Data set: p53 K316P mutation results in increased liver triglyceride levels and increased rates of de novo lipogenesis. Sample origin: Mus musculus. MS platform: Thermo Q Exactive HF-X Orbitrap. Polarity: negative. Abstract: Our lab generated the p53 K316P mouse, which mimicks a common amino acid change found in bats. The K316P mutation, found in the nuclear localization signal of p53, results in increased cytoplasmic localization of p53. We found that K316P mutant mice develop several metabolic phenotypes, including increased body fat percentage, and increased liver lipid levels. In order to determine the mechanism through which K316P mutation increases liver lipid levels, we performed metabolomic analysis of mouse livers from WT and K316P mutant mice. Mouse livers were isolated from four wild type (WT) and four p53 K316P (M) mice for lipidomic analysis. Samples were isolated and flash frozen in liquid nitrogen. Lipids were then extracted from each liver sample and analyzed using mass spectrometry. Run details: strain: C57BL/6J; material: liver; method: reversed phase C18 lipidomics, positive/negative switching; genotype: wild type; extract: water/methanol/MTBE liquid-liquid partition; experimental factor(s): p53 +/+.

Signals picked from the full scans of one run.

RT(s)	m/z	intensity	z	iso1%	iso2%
924	894.0448	1.0e5	-	-	-
925	1717.5402	3.2e5	-	-	-
925	744.5546	1.6e5	-	-	-
927	856.6033	1.5e5	-	-	-
927	634.6606	1.4e5	-	-	-
927	527.0142	1.3e5	-	-	-
927	458.9893	1.3e5	-	-	-
927	1818.1907	1.3e5	-	-	-
927	459.0265	1.1e5	-	-	-
927	439.0196	1.0e5	-	-	-
927	290.9878	7.5e4	-	-	-
928	647.6725	2.6e5	-	-	-
928	1622.2124	1.7e5	-	-	-
928	218.9882	1.1e5	-	-	-
928	547.0016	8.6e4	-	-	-
929	676.7072	1.9e5	-	-	-
929	259.0176	1.3e5	-	-	-
929	283.2643	1.1e5	-	-	-
929	829.8778	1.1e5	-	-	-
929	410.9887	9.8e4	-	-	-
929	204.9891	9.2e4	-	-	-
929	420.9915	8.4e4	-	-	-
931	890.1024	1.3e5	-	-	-
932	463.0010	2.0e5	-	-	-
932	232.9842	1.4e5	-	-	-
932	843.8928	1.3e5	-	-	-
932	672.4712	1.2e5	-	-	-
932	246.9999	1.1e5	-	-	-
932	482.9885	9.5e4	-	-	-
932	497.0236	8.7e4	-	-	-
932	425.0043	8.5e4	-	-	-
934	864.5336	1.6e5	-	-	-
934	862.5285	1.1e5	-	-	-
934	396.9911	8.6e4	-	-	-
935	830.5938	5.5e5	-	-	-
935	368.9798	7.0e4	-	-	-
936	661.6881	3.2e5	1	53	-
936	1716.5375	2.8e5	-	-	-
936	788.5236	1.8e5	-	-	-
936	1445.9506	1.7e5	-	-	-
936	310.1780	1.6e5	-	-	-
936	279.1636	1.6e5	-	-	-
936	248.9958	1.5e5	-	-	-
936	465.3052	1.4e5	-	-	-
936	765.5275	1.4e5	-	-	-
936	740.5224	1.3e5	-	-	-
936	392.9970	1.2e5	-	-	-
936	477.0163	1.2e5	-	-	-
936	771.5758	1.2e5	-	-	-
936	322.9935	1.0e5	-	-	-
936	416.9982	1.0e5	-	-	-
938	863.5274	4.7e5	-	-	-
938	889.6025	3.0e5	-	-	-
938	680.9845	1.4e5	-	-	-
938	318.9819	1.3e5	-	-	-
938	454.0366	1.1e5	-	-	-
938	519.0264	9.3e4	-	-	-
939	302.2050	2.6e5	-	-	-
939	1718.5477	2.0e5	-	-	-
939	387.0258	1.2e5	-	-	-
939	382.9946	1.1e5	-	-	-
939	411.0060	1.1e5	-	-	-
939	488.9978	1.0e5	-	-	-
939	363.0069	9.2e4	-	-	-
939	386.9877	8.7e4	-	-	-
939	550.9939	8.0e4	-	-	-
940	408.9919	1.4e5	-	-	-
940	278.9867	1.4e5	-	-	-
940	697.4854	1.1e5	-	-	-
940	1778.2026	1.1e5	-	-	-
940	699.4987	1.0e5	-	-	-
940	436.9850	8.6e4	-	-	-
940	282.9817	7.9e4	-	-	-
942	843.0651	1.8e5	-	-	-
942	844.8962	1.1e5	-	-	-
942	799.6699	1.1e5	-	-	-
942	475.0009	8.8e4	-	-	-
942	320.9973	8.8e4	-	-	-
942	445.0104	8.5e4	-	-	-
942	366.9820	8.2e4	-	-	-
942	451.0394	7.2e4	-	-	-
943	1523.2704	4.2e5	1	119	73
943	671.4669	2.9e5	-	-	-
943	863.5560	2.4e5	-	-	-
943	490.9953	1.3e5	-	-	-
943	537.0175	1.3e5	-	-	-
943	1075.0733	1.0e5	-	-	-
943	296.9972	9.6e4	-	-	-
943	385.0103	9.3e4	-	-	-
945	675.7036	3.6e5	-	-	-
945	878.5936	1.5e5	-	-	-
945	423.0074	1.4e5	-	-	-
945	857.6758	1.4e5	-	-	-
945	419.0323	9.7e4	-	-	-
945	372.9908	9.5e4	-	-	-
945	499.0202	9.4e4	-	-	-
945	410.9884	9.3e4	-	-	-
945	334.9938	9.2e4	-	-	-
946	339.2003	9.0e5	-	-	-
946	889.1002	4.1e5	-	-	-
946	690.7224	2.0e5	-	-	-
946	852.5751	1.9e5	-	-	-
946	1799.2308	1.5e5	-	-	-
946	283.2646	1.3e5	-	-	-
946	218.7241	1.2e5	-	-	-
946	384.9911	1.1e5	-	-	-
946	512.9979	9.8e4	-	-	-
946	323.1067	7.8e4	-	-	-
947	863.5040	3.1e5	-	-	-
947	1825.2437	1.7e5	-	-	-
947	859.6925	1.5e5	-	-	-
947	832.6641	1.5e5	-	-	-
947	374.9888	1.1e5	-	-	-
947	292.9843	9.5e4	-	-	-
949	1782.5831	1.5e5	-	-	-
949	455.0136	1.4e5	-	-	-
949	771.6399	1.0e5	-	-	-
949	483.0077	9.5e4	-	-	-
949	342.9996	9.5e4	-	-	-
950	391.0011	1.9e5	-	-	-
950	805.5798	1.7e5	-	-	-
950	437.0027	1.2e5	-	-	-
950	439.0013	1.2e5	-	-	-
950	469.0297	1.0e5	-	-	-
950	375.0065	1.0e5	-	-	-
951	350.1258	2.1e5	-	-	-
951	704.7379	1.8e5	-	-	-
951	680.0362	1.3e5	-	-	-
951	569.0235	1.2e5	-	-	-
951	555.0081	1.2e5	-	-	-
951	395.0124	9.7e4	-	-	-
951	429.0166	8.1e4	-	-	-
953	1622.2889	7.0e5	1	132	61
953	862.6282	3.2e5	-	-	-
953	326.1881	3.0e5	-	-	-
953	529.3060	1.3e5	-	-	-
953	348.9910	1.3e5	-	-	-
953	231.9317	1.1e5	-	-	-
953	862.5369	9.8e4	-	-	-
953	276.9912	9.6e4	-	-	-
953	521.0232	8.6e4	-	-	-
954	732.7690	1.7e5	-	-	-
954	1818.1908	1.5e5	1	78	-
954	863.6210	1.5e5	-	-	-
954	394.9950	1.1e5	-	-	-
954	392.9972	9.7e4	-	-	-
955	1783.5857	2.3e5	-	-	-
955	581.5272	1.8e5	-	-	-
955	434.9883	1.0e5	-	-	-
957	689.7193	3.1e5	-	-	-
957	795.5754	1.2e5	-	-	-
957	264.9906	1.0e5	-	-	-
957	417.0171	1.0e5	-	-	-
958	1799.1125	7.5e5	1	90	-
958	1190.0642	5.2e5	1	113	56
958	1719.5539	2.2e5	-	-	-
958	350.9888	1.5e5	-	-	-
958	501.0359	1.2e5	-	-	-
960	250.9947	1.2e5	-	-	-
961	835.5338	2.2e5	-	-	-
961	913.9705	1.7e5	-	-	-
961	964.6373	1.7e5	-	-	-
961	505.0108	1.5e5	-	-	-
961	432.9916	1.4e5	-	-	-
961	297.2437	1.3e5	-	-	-
961	399.0066	1.1e5	-	-	-
961	1474.9843	9.8e4	-	-	-
962	810.5312	6.0e5	-	-	-
962	760.8016	1.6e5	-	-	-
962	386.9885	1.4e5	-	-	-
962	651.0279	1.1e5	-	-	-
962	411.0065	1.1e5	-	-	-
962	428.9973	9.1e4	-	-	-
962	549.0166	7.9e4	-	-	-
964	423.0076	1.6e5	-	-	-
964	861.6071	1.3e5	-	-	-
964	864.5209	1.3e5	-	-	-
964	324.9913	1.2e5	-	-	-
964	683.0426	1.1e5	-	-	-
964	545.0043	1.0e5	-	-	-
965	321.2108	4.5e5	-	-	-
965	718.7545	1.7e5	-	-	-
965	843.8930	1.4e5	-	-	-
965	374.9882	1.3e5	-	-	-
965	368.9971	1.0e5	-	-	-
965	437.0041	1.0e5	-	-	-
967	703.7345	2.6e5	-	-	-
967	532.2144	2.6e5	-	-	-
967	322.9936	1.1e5	-	-	-
967	470.9891	1.0e5	-	-	-
967	403.0008	9.3e4	-	-	-
967	315.0074	8.1e4	-	-	-
968	862.6076	5.0e5	1	30	-
968	897.6040	4.6e5	-	-	-
968	267.1440	2.0e5	-	-	-
968	714.5094	1.6e5	-	-	-
968	298.0721	1.4e5	-	-	-
968	458.9890	1.3e5	-	-	-
968	292.9842	1.2e5	-	-	-
968	451.0010	1.2e5	-	-	-
